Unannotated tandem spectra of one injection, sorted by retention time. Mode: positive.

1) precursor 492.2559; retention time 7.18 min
288.9230,100%;459.5294,49%;237.2051,48%;267.1690,46%;268.0708,45%;430.9176,45%;183.1092,44%;395.2890,44%
179.0737,43%;236.1969,42%;303.1545,42%;340.8578,41%;489.7959,41%;140.9171,40%;439.7989,40%;149.0949,39%
203.0020,39%;290.1007,39%;434.2784,39%;447.2923,39%;377.1826,38%;451.3205,38%;466.1351,38%;166.0757,37%
472.0829,36%;219.1047,36%;391.1929,36%;402.2470,36%;411.2489,36%;391.2480,35%;288.9495,34%;293.0297,34%
360.8799,34%;406.1718,34%;424.1819,34%;232.1053,33%

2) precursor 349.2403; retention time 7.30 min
220.1436,100%;261.1454,88%;347.2589,23%;221.1453,17%;331.2240,14%;206.1265,14%;262.1499,14%;260.1438,13%
135.0776,13%;209.1126,13%;308.2570,12%;249.1465,11%;259.2019,10%;289.1787,10%;332.2310,10%;275.1606,10%
221.1165,9%;249.1823,9%;142.1621,9%;156.1373,8%;347.2059,8%;247.1342,8%;149.0911,8%;283.2035,8%
145.0524,7%;319.2765,7%;151.0766,7%;124.1156,7%;283.1399,7%;191.0974,6%;230.8907,6%;233.1615,6%
294.1816,6%;114.1248,6%;232.1382,6%;250.1445,6%

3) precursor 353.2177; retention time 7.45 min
285.1727,100%;156.1774,65%;209.1609,56%;142.1579,55%;267.1651,53%;170.1886,45%;269.9834,45%;286.1587,44%
253.1439,41%;239.1921,40%;195.1380,39%;305.2160,39%;211.1948,38%;139.0712,37%;321.2108,37%;247.0451,37%
208.1806,35%;217.0710,35%;277.2248,35%;185.1019,34%;189.1688,34%;335.2961,34%;168.9758,34%;195.0963,34%
224.0960,34%;232.9337,34%;259.2369,34%;313.2961,34%;132.0446,33%;181.0844,33%;193.0476,33%;210.1823,33%
128.1430,32%;163.0735,32%;267.0909,32%;334.1384,32%

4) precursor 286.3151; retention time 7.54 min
267.1637,100%;275.2053,74%;284.3060,67%;248.0683,51%;220.9291,48%;268.8396,43%;181.1644,38%;266.2064,37%
107.9706,35%;141.1484,35%;151.1132,35%;97.9678,34%;114.0886,34%;244.1411,34%;221.9469,34%;218.1125,32%
144.0976,31%;211.2086,31%;235.2104,30%;93.9524,29%;109.1025,29%;227.1117,29%;234.1252,29%;273.2163,29%
121.9854,28%;270.9969,28%;248.1866,28%;113.0622,27%;136.0763,27%;192.9117,27%;210.9023,26%;268.1678,26%
281.1876,26%;141.0869,25%;201.1656,25%;150.9714,24%

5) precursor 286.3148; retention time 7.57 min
284.2921,100%;267.1580,74%;268.2945,44%;235.2039,38%;183.0788,32%;173.1288,31%;257.0426,31%;268.1653,31%
97.1049,31%;127.1487,31%;265.7386,31%;219.2157,30%;220.9368,29%;245.2022,29%;215.1949,28%;153.0591,28%
164.1699,28%;284.2274,28%;159.1101,26%;284.3272,26%;153.0197,26%;226.0626,26%;269.1720,26%;284.1615,26%
135.1167,25%;227.0960,25%;169.0139,24%;107.9601,24%;144.1093,24%;183.1138,23%;240.9147,23%;179.2034,22%
224.8315,22%;240.0105,22%;265.1064,22%

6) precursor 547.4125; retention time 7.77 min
311.1886,100%;293.1798,56%;329.1984,41%;547.4111,32%;312.1938,27%;294.1805,19%;330.2050,13%;545.3668,11%
155.0656,7%;293.1324,7%;322.1001,6%;237.2392,6%;347.3292,6%;204.1096,6%;315.1846,6%;153.0526,6%
292.1724,5%;258.1205,5%;291.7345,5%;240.1137,5%;288.2772,5%;293.2746,5%;297.1048,5%;403.2661,5%
544.3590,5%;214.8197,5%;235.1016,5%;257.1016,5%;248.0506,5%;283.8245,5%;297.1695,5%;451.2157,5%
305.1367,4%;505.3547,4%;109.0303,4%;259.2439,4%

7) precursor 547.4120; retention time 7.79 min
293.1802,100%;311.1904,94%;312.1914,27%;329.1985,21%;294.1844,16%;545.3661,15%;221.1187,11%;503.1923,9%
545.3342,9%;351.2481,8%;297.1616,8%;291.1905,7%;493.3798,7%;165.0289,7%;253.1668,7%;125.0958,6%
153.1241,6%;420.3106,6%;247.8221,6%;264.1986,6%;300.1967,6%;161.0195,6%;258.1079,6%;287.0995,6%
196.0654,5%;255.8589,5%;295.1768,5%;299.1942,5%;532.4237,5%;266.1299,5%;414.2781,5%;151.0064,5%
262.1906,5%;296.1702,5%;297.0193,5%;309.2525,5%

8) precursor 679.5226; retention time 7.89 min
351.2498,100%;352.2520,20%;177.1246,10%;249.1461,5%;180.1120,4%;333.2372,3%;221.1146,3%;349.2420,3%
250.1468,2%

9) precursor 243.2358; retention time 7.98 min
149.1299,100%;187.1705,92%;208.1086,78%;103.0760,74%;95.9088,73%;137.1021,69%;202.1246,67%;95.0843,65%
201.1878,61%;213.1297,59%;223.2179,59%;132.1016,56%;193.0530,56%;194.1300,56%;202.9281,54%;219.0396,54%
146.0681,52%;193.1166,52%;113.0772,51%;173.1555,51%;167.1504,49%;187.0289,49%;127.0324,47%;222.9177,45%
226.0453,45%;107.9666,41%;123.1156,41%;147.1137,41%;205.1833,41%;185.1434,39%;225.0756,39%

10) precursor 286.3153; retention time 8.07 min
243.2292,100%;244.2363,66%;103.0794,43%;263.0637,43%;225.0923,40%;268.3032,39%;189.1690,37%;187.1736,36%
261.2419,33%;284.2852,32%;217.1127,23%

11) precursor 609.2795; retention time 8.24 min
609.2714,100%;550.2542,9%;531.2334,9%;226.9541,7%;278.2163,7%;514.2408,7%;591.2532,7%;475.2140,6%
304.1635,5%;319.1028,5%;468.4622,5%;485.2301,5%;299.1485,5%;315.8055,5%;363.9369,5%;197.9781,5%
220.9317,5%;415.1482,5%;515.1347,4%;576.8890,4%;222.1075,4%;500.2194,4%;549.2464,4%;606.3901,4%
203.1409,4%;418.1092,4%;533.2857,4%;567.2224,4%;319.1490,4%;365.2250,4%;372.1715,4%;460.2291,4%
504.2358,4%;285.1060,4%;286.0106,4%;313.2010,4%

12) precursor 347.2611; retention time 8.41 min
345.2652,100%;239.2320,88%;235.1345,65%;345.0586,65%;246.1387,64%;163.0442,62%;288.1582,58%;302.8910,58%
137.0579,56%;201.9824,56%;143.0820,55%;286.1484,55%;307.1239,55%;305.8698,54%;324.1597,54%;331.2694,54%
253.2672,52%;296.1820,52%;345.1510,51%;223.1029,50%;313.1974,50%;274.1913,49%;279.9448,49%;307.2599,49%
160.1213,48%;309.1430,46%;237.1099,45%;325.2067,45%;181.0817,44%;287.1828,44%;290.1140,44%;193.1222,43%
216.1278,43%;265.1333,43%;107.0423,42%;269.0363,29%

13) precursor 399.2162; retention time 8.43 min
181.0829,100%;357.1400,62%;197.0553,39%;125.0558,38%;122.0687,37%;324.1200,31%;358.1438,31%;364.3480,30%
248.2379,29%;108.1445,28%;203.1804,28%;235.1374,28%;380.3465,27%;123.0781,27%;183.1009,27%;224.1434,26%
256.8997,26%;337.2370,26%;278.9101,26%;363.8112,26%;207.1360,25%;397.2363,25%;299.1619,24%;303.1748,24%
397.3285,24%;90.9049,23%;137.0564,23%;283.0883,23%;98.9790,23%;138.0731,23%;163.1444,23%;185.0609,23%
267.1035,23%;154.0977,22%;304.9514,22%;110.0296,21%

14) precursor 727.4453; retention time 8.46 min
399.2111,100%;400.2104,26%;401.2077,18%;351.2106,14%;402.2029,7%;226.9477,7%;156.1397,6%;362.9698,5%
125.0553,5%;332.0793,5%;220.9319,4%;399.2996,4%;517.8531,4%;158.9652,4%;393.0924,4%;409.2660,4%
440.2498,4%;664.2924,4%;528.9156,4%;645.4459,4%;183.0985,4%;288.9259,4%;329.3001,4%;504.8888,4%
701.4333,4%;131.0860,4%;298.1721,4%;137.0837,4%;430.9054,4%;139.0736,3%;392.2328,3%;403.3305,3%
246.8639,3%;525.7945,3%;555.3940,3%;593.8071,3%

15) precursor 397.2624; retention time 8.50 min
139.0732,100%;125.0579,88%;122.0705,62%;223.1313,52%;199.0945,41%;283.1476,31%;386.1679,28%;196.1181,23%
137.0582,23%;140.0802,22%;182.0860,22%;167.1085,20%;197.0577,20%;232.0390,20%;157.1167,20%;224.1334,20%
367.7591,20%;154.1007,19%;164.0995,19%;353.2023,19%;126.0628,19%;199.0720,19%;229.2074,19%;361.3229,19%
191.0157,19%;259.1701,19%;305.8879,19%;234.1597,18%;376.9363,18%;394.2063,18%;336.1099,18%;157.0070,17%
164.1224,17%;287.1498,17%;330.2473,17%;344.0658,17%

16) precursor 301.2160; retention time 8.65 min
258.2523,100%;257.2458,45%;240.2403,32%;259.2555,17%;276.2587,16%;241.2529,12%;117.9083,12%;184.8828,10%
104.0861,9%;137.1305,9%;187.1084,9%;187.9996,9%;299.3626,9%;111.1150,9%;299.1320,8%;129.0866,8%
149.1343,8%;152.1431,8%;195.1690,8%;212.0666,8%;239.2345,8%;95.0846,7%;124.1161,7%;188.1797,7%
109.1009,7%;118.0942,7%;216.8751,7%;242.8629,7%;253.2584,7%;127.1450,7%;157.0269,7%;151.0405,7%
187.8414,7%;259.9974,7%;282.2744,7%;299.3179,6%

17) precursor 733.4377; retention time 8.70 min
701.4008,100%;373.1043,75%;405.1331,36%;702.4072,34%;374.1043,29%;269.0547,21%;313.0858,20%;318.0831,17%
323.0640,17%;268.0477,16%;406.1298,15%;731.4368,15%;286.0964,14%;375.1055,13%;296.0814,13%;704.4202,13%
257.0834,13%;295.0697,13%;703.4097,12%;315.0975,12%;285.0869,10%;314.1066,10%;391.1079,10%;685.4113,10%
299.1015,10%;667.3842,10%;342.0834,10%;355.0973,10%;242.0582,10%;245.0684,10%;324.0728,10%;581.3135,10%
220.0864,9%;269.0868,9%;329.1119,9%;507.3235,9%

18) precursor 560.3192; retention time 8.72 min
306.2042,100%;301.2091,21%;307.2080,20%;461.2282,10%;460.2206,9%;426.2598,9%;427.2680,6%;278.2065,5%
302.2138,5%;462.2212,5%;524.3297,4%;308.2067,4%;223.0112,4%;189.0521,3%;424.2466,3%;277.0977,3%
279.1959,3%;342.2448,2%;463.2204,2%;269.1163,2%;525.3318,2%

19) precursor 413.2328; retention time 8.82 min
197.0552,100%;411.3328,48%;301.2049,44%;373.2012,40%;409.7611,37%;371.1633,34%;120.9177,33%;373.2536,31%
183.0042,30%;301.1368,30%;307.7139,29%;100.1208,28%;220.9377,28%;251.1974,28%;337.1901,28%;181.1086,26%
383.3101,26%;134.9993,26%;368.2318,26%;125.0331,25%;247.1797,25%;336.1385,25%;397.3138,25%;399.2585,25%
199.0730,25%;312.2721,25%;345.1328,25%;367.2282,25%;137.0766,24%;225.1131,24%;268.7946,24%;191.1419,24%
197.0972,24%;327.2289,24%;360.3282,24%;364.3130,24%

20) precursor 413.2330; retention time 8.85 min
413.2276,100%;301.2082,9%;141.0569,6%;352.2901,6%;410.3377,6%;340.2179,6%;137.0791,6%;277.1720,6%
333.2808,6%;199.0718,5%;354.3024,5%;123.1159,5%;155.0456,5%;188.0594,5%;302.2141,5%;186.8878,5%
189.1635,5%;169.0691,5%;205.0259,5%;208.2009,5%;228.0457,5%;251.0178,5%;373.2742,5%;376.3103,5%
394.3601,5%;363.2353,5%;376.2254,5%;393.0886,5%;395.3328,5%;411.3703,5%;155.0060,5%;197.0556,5%
207.0941,5%;259.0386,5%;328.2394,5%;93.0675,4%

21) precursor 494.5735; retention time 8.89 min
494.5675,100%;492.1413,9%;218.1141,8%;197.0747,8%;237.1387,8%;226.9563,8%;354.7290,7%;327.2291,6%
239.1652,5%;281.1715,5%;336.1711,5%;111.0402,5%;251.0837,5%;125.0531,5%;193.0807,5%;313.2185,5%
367.3042,5%;141.0872,5%;372.1714,5%;423.1699,5%;221.1091,5%;333.2077,5%;323.1844,5%;492.3268,5%
379.3733,5%;103.9844,4%;254.1421,4%;393.3209,4%;183.1037,4%;221.1594,4%;242.2858,4%;334.2401,4%
337.2410,4%;385.1861,4%;411.0872,4%;413.1555,4%

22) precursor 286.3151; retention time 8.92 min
284.2959,100%;248.2456,28%;185.0503,27%;149.0365,27%;129.0953,25%;171.0670,24%;210.1923,24%;124.1157,23%
111.0800,23%;100.0730,21%;261.1531,20%;229.0502,20%;265.1721,20%;252.2001,19%;182.1638,18%;217.1266,18%
250.2456,18%;268.3059,18%;116.0784,17%;126.9630,17%;244.1074,17%;251.0962,17%;102.0635,17%;198.0032,17%
284.2396,17%;125.0954,16%;268.2693,16%

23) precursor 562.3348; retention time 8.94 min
306.2043,100%;426.2627,20%;461.2224,20%;460.2226,19%;562.3350,19%;307.2115,16%;559.3832,16%;395.1979,14%
427.2695,13%;189.0566,12%;183.0984,11%;144.9951,11%;151.1503,11%;255.0726,11%;394.2196,11%;301.9810,10%
347.2472,10%;387.2903,10%;121.9044,10%;176.8067,10%;424.2547,9%;560.3104,9%;247.2359,9%;204.1121,9%
262.1769,9%;425.2686,9%;514.8187,9%;533.4835,9%;265.2534,9%;354.2347,9%;145.0527,8%;308.2062,8%
157.0566,8%;315.2011,8%;338.9976,8%;503.3739,8%

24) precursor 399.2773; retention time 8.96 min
183.0988,100%;181.0837,44%;239.1633,34%;184.1022,11%;285.1678,8%;283.1529,8%;199.0955,8%;109.0987,7%
182.0853,7%;122.0722,7%;185.0776,6%;357.1490,6%;139.0726,5%;331.2159,5%;144.9808,5%;200.0979,4%
383.3257,4%;162.9745,4%;148.1706,4%;155.0324,4%;286.1704,4%;110.0708,4%;117.0691,3%;153.0570,3%
173.0184,3%;181.1327,3%;374.2285,3%;150.1270,3%;124.0494,3%;265.9897,3%;103.9500,3%;108.0474,3%
137.0603,3%;251.1217,3%;261.0858,3%;332.1409,3%

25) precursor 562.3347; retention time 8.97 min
306.2030,100%;426.2631,23%;462.2244,19%;307.2047,18%;461.2317,16%;559.3681,14%;283.2578,13%;460.2891,13%
562.3305,13%;560.3705,12%;427.2614,11%;158.9627,11%;307.1591,10%;301.1621,10%;351.2601,10%;280.1882,9%
177.1086,9%;189.0536,9%;220.9318,9%;226.9489,9%;425.2523,8%;224.9191,8%;288.9157,8%;424.2451,8%
110.1070,8%;371.1474,8%;308.2063,7%;341.1849,7%;389.2589,7%;529.4924,7%;348.2564,7%;442.2634,7%
260.1891,7%;394.2476,7%;457.3820,7%;463.2225,7%

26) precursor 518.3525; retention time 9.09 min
518.3456,100%;276.0821,57%;215.0914,29%;183.0959,20%;221.0682,19%;210.0755,15%;148.0367,14%;208.0675,13%
129.0615,10%;209.0566,9%;452.2238,9%;312.1632,8%;516.3525,8%;181.0859,8%;485.3231,8%;195.0270,8%
282.0601,8%;284.7704,8%;435.2911,8%;263.1156,7%;242.0290,7%;425.2115,7%;305.1660,7%;495.3831,7%
515.3486,7%;212.1040,7%;504.0263,7%;140.0681,7%;200.0332,7%;134.0439,7%;141.0530,7%;156.0880,7%
343.9510,7%;501.3448,7%;93.0790,7%;252.0845,7%

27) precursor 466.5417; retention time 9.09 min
221.1153,100%;199.0943,75%;307.1837,73%;309.2064,68%;183.0986,58%;251.1336,55%;273.0528,53%;290.2195,52%
153.0327,49%;404.1333,49%;310.2185,48%;267.1302,47%;424.2026,47%;220.8254,46%;249.0699,46%;197.0810,44%
375.0798,43%;181.0849,42%;355.2544,42%;210.1089,41%;287.9019,41%;353.1806,41%;207.1011,39%;300.7134,39%
323.2078,39%;325.2000,39%;164.0789,38%;164.1197,38%;180.1031,38%;184.1006,38%;355.2056,38%;362.2309,38%
214.2540,37%;237.0980,37%;252.1446,37%;253.1139,37%

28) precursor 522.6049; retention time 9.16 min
520.5858,100%;226.9460,69%;184.8865,68%;404.9493,64%;432.2816,63%;385.1861,61%;193.1056,60%;245.1158,60%
378.2308,60%;211.1079,59%;271.3273,59%;386.2492,59%;240.7766,57%;520.3735,56%;150.1220,55%;199.0744,55%
520.3279,55%;213.1483,53%;249.1388,53%;275.1478,53%;501.7320,53%;276.0827,51%;317.2109,48%;519.3344,48%
183.0660,47%;401.3294,47%;479.8581,47%;320.8730,37%

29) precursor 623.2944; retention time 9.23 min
623.2851,100%;545.2500,13%;605.2753,11%;546.2568,11%;573.2482,11%;422.2479,8%;574.2510,8%;487.2476,7%
606.2775,7%;504.2635,6%;591.2598,5%;513.2345,5%;452.2370,5%;509.2938,5%;304.9106,5%;311.2930,4%
264.1368,4%;460.3067,4%;419.2338,4%;621.4249,4%;141.0733,4%;272.0937,4%;347.2883,4%;210.1091,4%
442.6628,4%;535.2721,4%;545.1158,4%;584.8995,4%;226.9502,4%;285.1334,4%;423.2199,4%;461.1866,4%
486.2490,4%;507.2754,4%;573.1345,4%;619.4150,4%

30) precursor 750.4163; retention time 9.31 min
709.3786,100%;711.3787,73%;710.3857,40%;712.3821,37%;713.3920,14%;395.4355,14%;317.0800,14%;653.3109,13%
158.9627,12%;131.1042,12%;359.0224,11%;363.2010,11%;673.1692,10%;432.2654,10%;693.2566,10%;299.1109,9%
747.4578,9%;291.2271,9%;295.2345,9%;181.0792,9%;648.3865,9%;146.1477,8%;202.1694,8%;398.8936,8%
466.8057,8%;716.9514,8%;723.4222,8%;748.3939,8%;271.1685,8%;313.2716,8%;420.8565,8%;275.0259,8%
430.2447,8%;519.2487,8%;701.7021,8%;714.2136,8%

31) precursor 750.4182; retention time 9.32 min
709.3782,100%;710.3812,58%;711.3784,47%;712.3809,24%;226.9484,10%;565.9240,7%;693.3508,7%;96.9209,6%
399.2627,6%;439.1433,6%;686.4526,6%;444.8833,6%;475.1007,6%;570.3161,6%;250.7367,5%;369.0757,5%
386.2425,5%;474.9402,5%;694.8964,5%;416.8564,5%;159.9676,5%;525.3738,5%;638.1801,5%;359.1501,5%
362.9137,5%;165.0461,5%;390.1304,5%;421.7953,5%;668.0920,5%;380.2224,5%;397.0954,5%;426.0974,5%
617.4487,5%;531.2651,5%;549.1919,5%;713.3638,5%

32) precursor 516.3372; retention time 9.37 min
274.0650,100%;448.3725,61%;219.0508,54%;498.3247,41%;213.0524,37%;484.2877,35%;183.1021,34%;349.1665,31%
449.3792,30%;212.1269,29%;206.0397,29%;402.2068,26%;166.0563,26%;223.1734,26%;269.2219,26%;139.0171,25%
199.1026,24%;231.1995,24%;341.2176,24%;377.2484,24%;483.2161,24%;139.0758,23%;437.3689,23%;246.1013,23%
513.3033,23%;185.9908,22%;369.2671,22%;430.3680,22%;117.0668,22%;153.0842,22%;447.3045,22%;482.7481,22%
289.2503,21%;436.1961,21%;134.9992,21%;248.0656,21%

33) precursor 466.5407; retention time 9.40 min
466.5348,100%;181.0842,18%;183.0985,13%;197.0811,12%;198.0756,6%;464.4060,5%;353.1923,4%;355.2099,4%
295.1665,4%;237.0890,4%;111.1160,3%;224.1024,3%;138.0688,3%;177.0850,3%;209.1191,3%;463.7887,3%
137.9216,3%;464.3363,3%;307.1700,3%;252.0943,3%;298.1449,3%;463.3730,3%;125.0200,3%;170.0773,3%
195.1384,3%;213.0529,3%;253.1472,3%;262.9125,3%;140.0753,3%;201.1113,3%;427.2825,3%;105.8763,3%
240.1229,3%;334.2190,3%;393.2941,3%;401.2904,3%

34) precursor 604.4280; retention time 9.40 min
147.1141,100%;256.9101,100%;370.2246,100%;268.0549,93%;583.5624,90%;247.1300,88%;253.1728,88%;226.9474,83%
337.1102,83%;169.0485,81%;181.1035,81%;208.0576,81%;228.0213,80%;277.3015,80%;405.0423,80%;250.0164,78%
294.9409,78%;159.0307,76%;541.3637,76%;273.0333,75%;158.9654,71%;354.2240,71%;156.0012,70%;177.0108,70%
252.8879,70%;255.1429,70%;115.9480,68%;266.1723,68%;445.3171,68%;145.1056,66%;225.1224,66%;430.2039,66%
464.0030,64%;555.3994,64%;163.9517,63%;219.1021,63%

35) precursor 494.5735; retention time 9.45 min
196.0542,100%;226.9746,100%;323.1727,100%;220.9264,98%;251.0719,98%;334.2012,98%;226.9521,96%;393.3182,96%
491.3592,96%;125.0223,92%;434.2920,92%;164.1149,90%;268.3029,90%;314.2700,90%;376.9289,90%;383.1825,90%
487.5800,90%;283.1479,88%;385.2459,88%;288.9301,86%;487.1759,86%;331.1705,84%;163.1121,82%;451.3133,82%
210.1238,80%;261.1122,80%;149.1293,78%;449.7715,78%;167.0289,76%;292.9623,76%;405.2430,76%;208.0922,74%
491.8827,74%;154.1206,72%;433.2932,72%;492.8186,70%

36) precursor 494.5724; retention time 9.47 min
226.9556,100%;356.9110,93%;288.9275,83%;181.0760,77%;251.1191,73%;237.8036,72%;153.0542,71%;169.0538,63%
362.2239,63%;483.2963,63%;141.0167,62%;374.6682,62%;363.2738,61%;298.1451,60%;460.7170,59%;209.1543,57%
225.1404,57%;492.5551,56%;158.9625,55%;163.1095,55%;299.1562,55%;353.3521,55%;223.0921,54%;293.2177,54%
239.1712,52%;452.6754,52%;471.8030,52%;492.3679,52%;276.0736,51%;306.8564,51%;165.0723,50%;304.2337,50%
107.9649,49%;137.1305,49%;242.2927,49%;279.1538,49%

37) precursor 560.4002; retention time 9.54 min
282.1664,100%;288.9236,76%;356.9045,63%;226.9517,60%;512.9322,57%;169.0842,55%;137.9889,49%;277.1779,49%
558.3371,49%;313.0667,48%;289.9307,47%;354.8860,47%;220.9402,46%;341.1952,45%;387.2662,43%;278.1030,42%
336.8423,42%;557.4590,41%;191.1002,40%;174.0652,39%;361.2838,39%;399.3301,38%;198.9758,37%;209.1359,37%
554.2069,37%;523.0135,37%;550.8110,37%;270.1007,36%;439.3182,36%;491.8009,36%;193.0556,35%;267.2303,35%
448.2708,35%;463.2430,35%;467.7381,35%;269.9616,34%

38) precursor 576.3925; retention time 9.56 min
553.3369,100%;574.4046,97%;574.3170,91%;358.1594,86%;406.9302,86%;439.2501,86%;567.8294,81%;235.1347,80%
242.0537,78%;291.1897,78%;217.0476,77%;484.7881,73%;573.8952,73%;237.0703,72%;446.1987,72%;373.1589,70%
413.2731,70%;207.1063,69%;249.1075,67%;430.9135,67%;561.9930,67%;349.1333,66%;357.2336,66%;442.8734,66%
569.3383,66%;146.1212,64%;366.8546,64%;288.9156,61%;337.0658,61%;362.9393,61%;380.8673,61%;574.8735,61%
233.1707,59%;573.4116,59%

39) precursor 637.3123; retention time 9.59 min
226.9487,100%;559.2698,66%;619.2926,61%;430.9112,49%;635.4448,40%;573.2490,31%;545.2497,28%;514.2400,26%
263.1279,24%;362.9169,24%;560.2762,22%;620.2974,21%;477.2464,21%;158.9642,19%;556.1761,18%;566.8803,18%
625.1962,17%;531.2381,17%;599.9070,16%;615.7090,16%;565.2704,16%;499.1627,15%;503.2971,15%;446.2104,15%
498.9117,15%;313.0843,14%;549.2829,14%;288.2119,14%;381.2006,14%;557.5568,14%;600.4043,14%;193.1220,14%
215.0844,14%;476.2115,14%;536.2631,14%;591.2433,14%

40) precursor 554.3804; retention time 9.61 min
543.8715,100%;135.9998,98%;367.2046,98%;439.2473,94%;528.8687,93%;552.8024,93%;518.8305,91%;552.3932,89%
425.2145,85%;551.8737,85%;171.0799,83%;209.1174,83%;139.0733,81%;191.1002,81%;226.9503,81%;252.8111,81%
381.2239,81%;402.2822,81%;188.1053,78%;546.9275,78%;551.6006,76%;529.3585,74%;544.8818,74%;552.3439,74%
270.2773,72%;293.9974,72%;365.2092,72%;528.7589,70%;537.3550,68%;548.3199,68%;197.0549,67%;385.1831,67%
222.1279,65%;467.9662,65%;485.3127,65%

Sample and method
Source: Cyanobacteria
Instrument: maXis
Preparation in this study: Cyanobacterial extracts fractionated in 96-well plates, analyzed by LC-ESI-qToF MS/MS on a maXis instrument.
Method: LC-ESI-qToF MS/MS, maXis
Data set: Cyanobacteria
